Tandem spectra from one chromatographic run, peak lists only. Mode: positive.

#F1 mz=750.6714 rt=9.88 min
750.665 100
88.113 20
715.700 2
715.734 2
733.689 2
369.339 1
369.353 1
733.720 1
673.583 1
733.596 1
370.352 1
477.480 1
407.250 1
59.062 1
369.371 1

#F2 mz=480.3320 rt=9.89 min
88.114 100
89.117 28
445.370 16
281.053 12
480.330 11
102.130 10
445.099 6
227.084 2
223.059 2

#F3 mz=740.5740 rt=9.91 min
369.349 100
740.570 33
467.400 13
623.529 10
439.375 10
523.466 7
495.440 6
350.340 6
687.576 6
370.355 5
273.254 3
723.577 3
233.231 2
88.114 2
481.426 2

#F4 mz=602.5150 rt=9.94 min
88.113 100
427.313 11
369.349 7

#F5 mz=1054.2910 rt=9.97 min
1054.284 100
184.072 12
355.067 9
503.104 6
429.087 6
281.052 4
796.657 2
185.074 2
1037.260 2
221.081 2
797.668 2
415.038 1
341.018 1
1050.928 1
1050.521 1
577.105 1
1037.310 1
369.115 1
369.348 1
295.104 1
359.036 1
299.064 1
267.004 1
186.080 1
1052.728 1
1045.733 1
1018.754 1
986.769 1

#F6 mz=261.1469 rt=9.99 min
98.975 100
116.987 26
160.032 26
201.018 22
99.980 19
159.031 16
141.003 15
201.069 13
55.002 12
140.002 11
160.001 8
200.019 4
56.966 2

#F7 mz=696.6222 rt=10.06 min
383.366 100
369.349 72
696.618 68
581.538 31
679.600 17
381.347 16
397.343 11
679.623 8
297.239 8
367.329 7
679.578 6
399.359 6
379.339 6
654.158 6
579.514 5
367.346 5
647.560 5
243.209 5
636.168 5
279.225 5
233.220 5
135.116 3
273.257 3
397.358 3
161.136 3
247.240 2

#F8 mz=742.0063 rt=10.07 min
742.001 100
577.847 21
659.918 13
706.667 3
576.844 1
369.346 1

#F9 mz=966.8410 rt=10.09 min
966.837 100
88.113 11
949.768 1
369.354 1
949.879 1
931.771 1
948.896 1
576.531 1

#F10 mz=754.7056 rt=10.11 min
754.699 100
88.113 18
369.356 8
509.452 5
369.338 4
737.578 4
737.610 4
495.448 2
737.696 1
719.699 1
509.477 1
495.424 1
153.093 1
59.061 1

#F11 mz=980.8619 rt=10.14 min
963.719 100
369.350 16
655.491 13
291.231 11
945.809 9
102.128 8
655.460 4
663.582 4
347.259 3
963.770 3
963.796 3
371.354 2

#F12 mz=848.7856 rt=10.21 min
575.492 100
577.507 78
551.491 72
574.487 71
550.488 70
576.503 67
549.480 43
831.729 25
603.522 21
548.471 20
573.483 19
602.518 15
547.468 6
813.719 4
846.029 4
579.522 4
601.516 4
578.519 3
369.350 3
552.505 3
553.507 3
263.236 3
264.239 2

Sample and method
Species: Rattus norvegicus
Sample: method: reversed phase LC-QTOF; time: 52 weeks of diet; feeding state: Fast; treatment: caloric restriction 40%; material: plasma; genotype: low capacity runner
Dataset: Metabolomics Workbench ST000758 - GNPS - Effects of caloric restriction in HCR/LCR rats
